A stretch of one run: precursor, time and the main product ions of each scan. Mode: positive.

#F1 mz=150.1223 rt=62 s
[135.1029] 100 / [134.0980] 81 / [150.1247] 34 / [120.0799] 28 / [134.9432] 17 / [136.1064] 16 / [107.0873] 16 / [105.0704] 16 / [148.1075] 16 / [108.0822] 14 / [107.0687] 14 / [147.0824] 13 / [137.1085] 13 / [102.0107] 12

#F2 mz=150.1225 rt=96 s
[135.1044] 100 / [120.0814] 54 / [136.1064] 44 / [134.0970] 41 / [150.1255] 25 / [134.9407] 16 / [106.0704] 15 / [121.0851] 15 / [122.0171] 14 / [135.1373] 14 / [94.0616] 14 / [108.0782] 14 / [124.0767] 14 / [133.0838] 12

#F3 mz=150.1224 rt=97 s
[135.1053] 100 / [134.0962] 69 / [136.1092] 24 / [120.0807] 18 / [150.1263] 17 / [106.0621] 15 / [104.0124] 11 / [118.0653] 11 / [121.0801] 9 / [107.0667] 7

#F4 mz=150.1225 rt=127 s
[135.1038] 100 / [134.0970] 40 / [120.0817] 28 / [107.0721] 18 / [121.0889] 10 / [138.0866] 8 / [135.0169] 8 / [122.9596] 8 / [118.0597] 7 / [136.1079] 7 / [137.0409] 5

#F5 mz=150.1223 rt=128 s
[135.1038] 100 / [134.0950] 60 / [136.1065] 18 / [120.0785] 18 / [148.1098] 14 / [90.9739] 13 / [118.0639] 11 / [117.0583] 10 / [94.0711] 10 / [134.9405] 10 / [131.0413] 9 / [132.0777] 9 / [107.0707] 9 / [108.9881] 9

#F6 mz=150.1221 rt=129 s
[135.1027] 100 / [134.0959] 88 / [120.0795] 46 / [117.0735] 15 / [116.9314] 14 / [136.0986] 13 / [119.0716] 12 / [120.9508] 11 / [132.9299] 11 / [148.1365] 4

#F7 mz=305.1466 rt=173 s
[197.9822] 100 / [260.9124] 95 / [259.1762] 94 / [159.1016] 92 / [215.8997] 78 / [152.9494] 77 / [141.0161] 75 / [263.9118] 68 / [158.9285] 58 / [259.0000] 58 / [185.9262] 56 / [198.9102] 49 / [222.1464] 48 / [169.8971] 47

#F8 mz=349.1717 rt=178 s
[162.9171] 100 / [261.9193] 77 / [299.8440] 75 / [231.9364] 72 / [202.9355] 70 / [174.9956] 67 / [236.9428] 61 / [234.9619] 59 / [150.9035] 58 / [132.9874] 55 / [255.1294] 48 / [248.8868] 42 / [248.9088] 30 / [325.8155] 25

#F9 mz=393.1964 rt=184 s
[222.9419] 100 / [188.9149] 86 / [297.9518] 84 / [306.8806] 81 / [177.9142] 80 / [261.8358] 77 / [113.1091] 74 / [326.1679] 74 / [137.0620] 73 / [145.0167] 69 / [273.0307] 69 / [290.9648] 66 / [377.7926] 66 / [267.1567] 61

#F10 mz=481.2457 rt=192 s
[408.8596] 100 / [352.3381] 74 / [326.3936] 72 / [194.1141] 66 / [323.9497] 66 / [294.9290] 65 / [384.9310] 63 / [205.0641] 61 / [255.1321] 61 / [445.8112] 61 / [184.0311] 59 / [437.6508] 59 / [381.9887] 58 / [361.2811] 57

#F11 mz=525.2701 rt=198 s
[391.9053] 100 / [321.9796] 75 / [355.0110] 72 / [426.8321] 68 / [346.9948] 67 / [364.8577] 64 / [388.9717] 60 / [404.2177] 59 / [309.2032] 54 / [477.3142] 54 / [495.3293] 54 / [403.7537] 52 / [437.2436] 52 / [451.9214] 49

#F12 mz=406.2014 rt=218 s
[135.0031] 100 / [403.6897] 89 / [360.3820] 88 / [123.0789] 84 / [223.1380] 84 / [281.0899] 81 / [265.0593] 78 / [179.9106] 75 / [274.9214] 74 / [270.8809] 73 / [139.0847] 70 / [222.1344] 66 / [200.9953] 63 / [404.2177] 63

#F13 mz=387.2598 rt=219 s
[205.1316] 100 / [178.1193] 28 / [206.1305] 18 / [179.1242] 9 / [196.1340] 6 / [113.0605] 6 / [304.9038] 5 / [213.0842] 5 / [274.1732] 5 / [232.0610] 5 / [202.0974] 4 / [324.2373] 4 / [341.2325] 4 / [223.1414] 4

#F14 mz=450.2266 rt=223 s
[191.1178] 100 / [299.8372] 96 / [322.0905] 93 / [420.8994] 90 / [372.4157] 88 / [447.2209] 84 / [312.8429] 75 / [107.9686] 74 / [337.8803] 68 / [299.1071] 67 / [428.9193] 62 / [316.8828] 61 / [445.6987] 58 / [416.8061] 57

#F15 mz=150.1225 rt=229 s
[135.1040] 100 / [134.0956] 61 / [120.0806] 31 / [136.1070] 16 / [107.0731] 15 / [121.0875] 9 / [106.0677] 7 / [120.1042] 7 / [102.9416] 6 / [132.0780] 6 / [116.0681] 5 / [94.0616] 5 / [105.0577] 5 / [136.0771] 5

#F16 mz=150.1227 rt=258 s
[135.1042] 100 / [134.0970] 64 / [120.0789] 27 / [136.1055] 22 / [106.0725] 6 / [118.0676] 5 / [106.0591] 5 / [109.9692] 5 / [105.0542] 5 / [117.0694] 4 / [94.0636] 4

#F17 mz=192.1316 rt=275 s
[119.0504] 100 / [91.0560] 75 / [118.0666] 24 / [134.9431] 13 / [174.9536] 13 / [120.0510] 13 / [181.0737] 12 / [176.9796] 10 / [172.9666] 10 / [122.9488] 9 / [170.9597] 9 / [135.0957] 9 / [103.9577] 8 / [107.9665] 7

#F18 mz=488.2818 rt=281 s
[413.2652] 100 / [470.2848] 53 / [471.2882] 27 / [414.2676] 26 / [230.1002] 22 / [452.2723] 20 / [189.1281] 19 / [370.2485] 19 / [227.1092] 18 / [200.9415] 17 / [347.1836] 17 / [161.1286] 16 / [359.1738] 16 / [179.1425] 16

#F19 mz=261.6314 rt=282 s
[190.0859] 100 / [122.0543] 92 / [244.1310] 71 / [145.0944] 68 / [216.0924] 68 / [221.0470] 64 / [158.1089] 62 / [176.0792] 60 / [225.0923] 58 / [129.0670] 58 / [181.0467] 58 / [205.0872] 58 / [148.0252] 57 / [149.9662] 57

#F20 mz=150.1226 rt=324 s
[135.1039] 100 / [134.0953] 38 / [136.1068] 18 / [120.0814] 16 / [121.0853] 5

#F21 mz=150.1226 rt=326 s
[135.1042] 100 / [134.0963] 72 / [120.0807] 22 / [136.1069] 16 / [150.1258] 14 / [106.0652] 12 / [121.0840] 10 / [107.0753] 10 / [108.0843] 6 / [119.0702] 6 / [122.0952] 5 / [123.0987] 4 / [104.0499] 4

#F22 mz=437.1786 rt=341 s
[303.1144] 100 / [325.3883] 32 / [319.1399] 30 / [135.0749] 28 / [322.8946] 27 / [223.1203] 27 / [139.1153] 27 / [214.9240] 27 / [249.0439] 27 / [368.9022] 26 / [243.1000] 25 / [247.0911] 24 / [305.1225] 24 / [162.8664] 22

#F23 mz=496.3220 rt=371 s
[184.0733] 100 / [185.0820] 19 / [145.1100] 19 / [126.0016] 14 / [284.0774] 12 / [104.1058] 12 / [107.0832] 12 / [319.8512] 11 / [377.2085] 11 / [369.1544] 11 / [158.9660] 11 / [261.1598] 10 / [353.2283] 10 / [379.1203] 10

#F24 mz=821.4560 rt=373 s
[289.1536] 100 / [290.1582] 19 / [393.3010] 11 / [637.8455] 10 / [243.9414] 10 / [323.1268] 9 / [308.1665] 8 / [555.3062] 8 / [107.9602] 8 / [736.8739] 8 / [328.9229] 8 / [291.1750] 7 / [158.9609] 7 / [434.8829] 7

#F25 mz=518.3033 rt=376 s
[459.2489] 100 / [104.1062] 56 / [460.2571] 35 / [146.9809] 34 / [313.2780] 19 / [415.2339] 16 / [164.9891] 12 / [195.1004] 12 / [298.8908] 12 / [504.2954] 12 / [316.8963] 12 / [280.9303] 11 / [254.1391] 11 / [461.2588] 11

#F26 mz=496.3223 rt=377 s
[184.0734] 100 / [104.1069] 16 / [478.3313] 16 / [337.8882] 8 / [482.0399] 8 / [233.0384] 8 / [166.0677] 8 / [320.3574] 7 / [105.1115] 7 / [311.9535] 7 / [313.2753] 7 / [414.2793] 7 / [390.8626] 6 / [361.2446] 6

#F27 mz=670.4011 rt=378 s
[184.0733] 100 / [653.4571] 16 / [185.0790] 14 / [408.8571] 11 / [398.8826] 10 / [653.3990] 9 / [192.9492] 9 / [483.3792] 9 / [186.0730] 9 / [652.3865] 8 / [540.7931] 8 / [243.9451] 8 / [403.2228] 8 / [373.7232] 8

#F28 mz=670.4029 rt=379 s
[184.0723] 100 / [185.0749] 10 / [483.3655] 6 / [330.9257] 6 / [369.0780] 6 / [389.2544] 5 / [164.0852] 5 / [343.1169] 5 / [186.0747] 5 / [489.7775] 5 / [125.0008] 5 / [259.1344] 5 / [633.9265] 5 / [339.1692] 5

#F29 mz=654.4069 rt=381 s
[184.0718] 100 / [618.4026] 18 / [185.0726] 17 / [125.0005] 9 / [445.2654] 9 / [104.1077] 8 / [249.1064] 8 / [208.9700] 7 / [181.0789] 7 / [423.2294] 7 / [502.1601] 7 / [387.3286] 6 / [485.1985] 6 / [636.4489] 6

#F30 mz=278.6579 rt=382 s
[192.9572] 100 / [184.0737] 81 / [180.9559] 57 / [104.1050] 52 / [210.9653] 47 / [162.9451] 37 / [208.0018] 29 / [240.0234] 28 / [167.0480] 25 / [112.9907] 24 / [163.0722] 24 / [185.0759] 23 / [198.9650] 23 / [167.0248] 22

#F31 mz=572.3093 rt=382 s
[445.2707] 100 / [446.2682] 51 / [504.3416] 50 / [104.1101] 33 / [505.3473] 30 / [470.2493] 22 / [524.6199] 22 / [184.0693] 18 / [288.9263] 18 / [207.0042] 18 / [506.3827] 18 / [356.8584] 17 / [317.2053] 16 / [319.1826] 16

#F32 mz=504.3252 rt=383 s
[445.2671] 100 / [104.1072] 40 / [446.2716] 24 / [146.9825] 8 / [447.2687] 8 / [401.2346] 5 / [445.3361] 4

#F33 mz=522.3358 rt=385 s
[184.0724] 100 / [104.1076] 45 / [315.8382] 20 / [434.9700] 19 / [368.6878] 17 / [504.3366] 17 / [125.1363] 16 / [358.1750] 16 / [185.0832] 16 / [258.1132] 16 / [372.0237] 16 / [189.1747] 16 / [272.9285] 16 / [461.2339] 16

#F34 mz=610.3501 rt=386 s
[184.0743] 100 / [185.0782] 13 / [457.0940] 10 / [485.2675] 10 / [336.9229] 10 / [396.8618] 9 / [186.0756] 9 / [237.1485] 9 / [198.0412] 9 / [198.9637] 8 / [365.2003] 8 / [135.0056] 8 / [373.9269] 8 / [411.1458] 8

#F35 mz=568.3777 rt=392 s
[184.0735] 100 / [158.9571] 16 / [104.1079] 14 / [236.9062] 14 / [185.1076] 13 / [321.2339] 13 / [354.9025] 13 / [111.1158] 12 / [254.0689] 12 / [287.1516] 12 / [317.2195] 12 / [377.2899] 12 / [537.1379] 11 / [286.1071] 11

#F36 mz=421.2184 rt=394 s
[146.9811] 100 / [321.1421] 65 / [221.0531] 53 / [203.0429] 30 / [141.0870] 20 / [222.0558] 15 / [322.1487] 12 / [127.1075] 11 / [161.1009] 10 / [264.1399] 10 / [142.1004] 10 / [378.2179] 9 / [215.0202] 9 / [319.2321] 9

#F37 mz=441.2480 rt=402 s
[437.1855] 100 / [158.9666] 93 / [307.1153] 88 / [349.3133] 88 / [195.0897] 86 / [173.0719] 85 / [142.9420] 79 / [272.9791] 79 / [419.1814] 79 / [384.9488] 77 / [392.7267] 74 / [286.9098] 73 / [220.9371] 70 / [381.2017] 70

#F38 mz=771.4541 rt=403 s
[184.0749] 100 / [416.8878] 78 / [226.9497] 69 / [767.9846] 65 / [709.4223] 60 / [581.3791] 59 / [687.8194] 59 / [294.9437] 58 / [294.9710] 55 / [768.4479] 54 / [695.6865] 53 / [531.4205] 51 / [481.8956] 49 / [499.3066] 49

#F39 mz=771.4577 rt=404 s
[554.8973] 100 / [713.2917] 100 / [226.9538] 74 / [347.1621] 70 / [716.4577] 69 / [184.0728] 63 / [233.1264] 63 / [567.8405] 61 / [430.9252] 60 / [696.0013] 60 / [227.9533] 59 / [393.2978] 59 / [768.5802] 59 / [394.3839] 57

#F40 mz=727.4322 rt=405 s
[141.1273] 100 / [409.1467] 99 / [184.0717] 81 / [430.8963] 77 / [596.8260] 77 / [548.8243] 75 / [598.7432] 75 / [336.9339] 72 / [456.1457] 72 / [489.7825] 72 / [107.9728] 69 / [416.2704] 68 / [383.2395] 65 / [293.1758] 63

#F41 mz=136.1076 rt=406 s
[121.0886] 100 / [120.0819] 25 / [134.0962] 19 / [103.0568] 18 / [94.0579] 16 / [122.0877] 16 / [106.0686] 15 / [120.1058] 5

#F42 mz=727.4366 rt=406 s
[288.9294] 100 / [155.0687] 99 / [398.8828] 91 / [694.8578] 90 / [723.4570] 89 / [337.2119] 86 / [474.7751] 79 / [635.7581] 79 / [335.1794] 76 / [107.9647] 73 / [135.0035] 73 / [431.2686] 71 / [503.8353] 70 / [336.1164] 67

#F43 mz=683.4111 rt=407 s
[184.0709] 100 / [510.3382] 63 / [301.9023] 56 / [278.9128] 55 / [365.3074] 54 / [150.0861] 53 / [253.0997] 50 / [228.1339] 49 / [366.1523] 49 / [372.1824] 46 / [392.8762] 46 / [402.2247] 46 / [560.8395] 46 / [371.1695] 45

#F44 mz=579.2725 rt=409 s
[184.0723] 100 / [301.1398] 99 / [302.1435] 29 / [310.8609] 11 / [222.9896] 9 / [115.0818] 9 / [125.0029] 9 / [185.0747] 8 / [267.1860] 8 / [220.9290] 8 / [516.3928] 7 / [475.2428] 7 / [303.1893] 7 / [534.1762] 7

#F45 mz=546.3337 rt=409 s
[487.2787] 100 / [104.1086] 37 / [341.3020] 18 / [488.2849] 16 / [146.9780] 14 / [270.3160] 10 / [214.9270] 9 / [324.8896] 9 / [288.9147] 8 / [133.0885] 8 / [417.8551] 8 / [384.8889] 8 / [423.2218] 8 / [495.1392] 8

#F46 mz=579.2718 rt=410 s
[301.1394] 100 / [184.0732] 26 / [302.1436] 17 / [304.8997] 5 / [87.1225] 5 / [577.3805] 5 / [265.1110] 5 / [415.8878] 5 / [121.0998] 5 / [184.1095] 5 / [478.3753] 5 / [294.9430] 5 / [304.1495] 5 / [267.1173] 5

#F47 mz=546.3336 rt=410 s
[487.2835] 100 / [104.1085] 52 / [488.2782] 33 / [146.9797] 23 / [489.2829] 20 / [274.9212] 19 / [341.2905] 18 / [341.3311] 18 / [344.8847] 17 / [261.1371] 16 / [323.1446] 16 / [486.8306] 14 / [105.1092] 14 / [262.1833] 14

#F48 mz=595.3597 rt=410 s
[295.1071] 100 / [104.1077] 96 / [535.3766] 77 / [184.0771] 68 / [324.8820] 68 / [220.9316] 67 / [368.8445] 66 / [175.9498] 64 / [301.1345] 63 / [349.1406] 62 / [298.8831] 60 / [347.9071] 60 / [289.2087] 58 / [476.3056] 58

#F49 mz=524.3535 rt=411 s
[184.0731] 100 / [104.1073] 36 / [185.0759] 13 / [122.0368] 10 / [245.1334] 10 / [301.1341] 9 / [136.0108] 9 / [180.9772] 9 / [447.2837] 9 / [107.9664] 8 / [309.1471] 8 / [325.1907] 8 / [143.0699] 7 / [274.9081] 7

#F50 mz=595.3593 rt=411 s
[184.0675] 100 / [389.9731] 86 / [473.3232] 84 / [342.9140] 81 / [573.1442] 78 / [265.1467] 71 / [337.1562] 69 / [289.1648] 68 / [432.8352] 68 / [437.2726] 68 / [349.1779] 64 / [328.9157] 62 / [332.9415] 61 / [352.1705] 61

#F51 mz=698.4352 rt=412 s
[184.0715] 100 / [419.1797] 24 / [353.2432] 16 / [125.0028] 16 / [185.0737] 15 / [455.2400] 14 / [293.2196] 13 / [330.1295] 13 / [558.8036] 13 / [352.8954] 12 / [680.4344] 12 / [419.9932] 11 / [511.3756] 11 / [695.4868] 11

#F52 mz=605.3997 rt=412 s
[184.0728] 100 / [457.7231] 23 / [362.9214] 19 / [548.4271] 19 / [141.0821] 19 / [534.3597] 18 / [549.4996] 18 / [525.7048] 17 / [262.9154] 17 / [485.8521] 17 / [342.3099] 16 / [413.2663] 16 / [419.1738] 16 / [586.2972] 16

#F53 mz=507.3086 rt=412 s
[487.3798] 100 / [155.0639] 87 / [301.1342] 86 / [149.0197] 83 / [117.0520] 82 / [150.8424] 82 / [221.1181] 82 / [302.1434] 82 / [310.9272] 80 / [319.9045] 77 / [366.8788] 77 / [371.1624] 77 / [401.2422] 76 / [381.2000] 75

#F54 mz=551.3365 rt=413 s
[188.1141] 100 / [549.4527] 95 / [411.2861] 93 / [320.2284] 85 / [122.9773] 80 / [301.1375] 73 / [452.2469] 73 / [362.2088] 71 / [513.1140] 68 / [158.9659] 63 / [141.1317] 61 / [181.0173] 61 / [115.9629] 60 / [441.3853] 60

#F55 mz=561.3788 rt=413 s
[249.1912] 100 / [499.3721] 81 / [230.1666] 74 / [297.2339] 73 / [158.9577] 71 / [366.8825] 71 / [432.3135] 70 / [549.9146] 68 / [292.9029] 66 / [342.8697] 60 / [545.3314] 60 / [220.0362] 59 / [339.1432] 58 / [225.9261] 56

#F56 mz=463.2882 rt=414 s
[436.2125] 100 / [301.1310] 84 / [109.1006] 80 / [227.1815] 80 / [302.9087] 80 / [156.0812] 77 / [191.1894] 74 / [387.1881] 72 / [221.1124] 70 / [336.2326] 65 / [186.0809] 62 / [365.1469] 61 / [373.2727] 61 / [270.2198] 57

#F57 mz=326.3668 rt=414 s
[186.2227] 100 / [179.1161] 17 / [268.2834] 15 / [167.0737] 15 / [184.2060] 15 / [310.2121] 15 / [179.0176] 14 / [187.2214] 12 / [189.1913] 11 / [202.8931] 10 / [117.9777] 10 / [188.2372] 10 / [179.9748] 9 / [222.9183] 5

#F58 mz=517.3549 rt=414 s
[134.9986] 100 / [144.9831] 88 / [431.3133] 87 / [233.0320] 84 / [445.2914] 81 / [446.9097] 81 / [228.1755] 71 / [431.3505] 67 / [165.1653] 65 / [356.8698] 62 / [479.9094] 59 / [220.9352] 58 / [227.0526] 54 / [250.9351] 54

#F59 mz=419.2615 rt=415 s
[149.0587] 100 / [219.1106] 100 / [256.1446] 86 / [373.2266] 85 / [155.0668] 83 / [224.9344] 80 / [263.0577] 78 / [276.8818] 74 / [110.0359] 69 / [359.2535] 69 / [149.0222] 66 / [266.9063] 58 / [319.0013] 58 / [277.1071] 57

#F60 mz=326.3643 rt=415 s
[186.2194] 100 / [172.1068] 46 / [191.0328] 45 / [282.1591] 36 / [264.1210] 36 / [261.1346] 34 / [184.2010] 28 / [197.0706] 21 / [309.9741] 21

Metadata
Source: Acropora yongei
MS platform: maXis
Run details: method: C18 UPLC, positive ESI, maXis Q-TOF; extract: 70% methanol; material: coral tissue extract
Dataset: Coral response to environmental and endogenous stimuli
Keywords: coral, bleaching, growth, ontogeny
Accession: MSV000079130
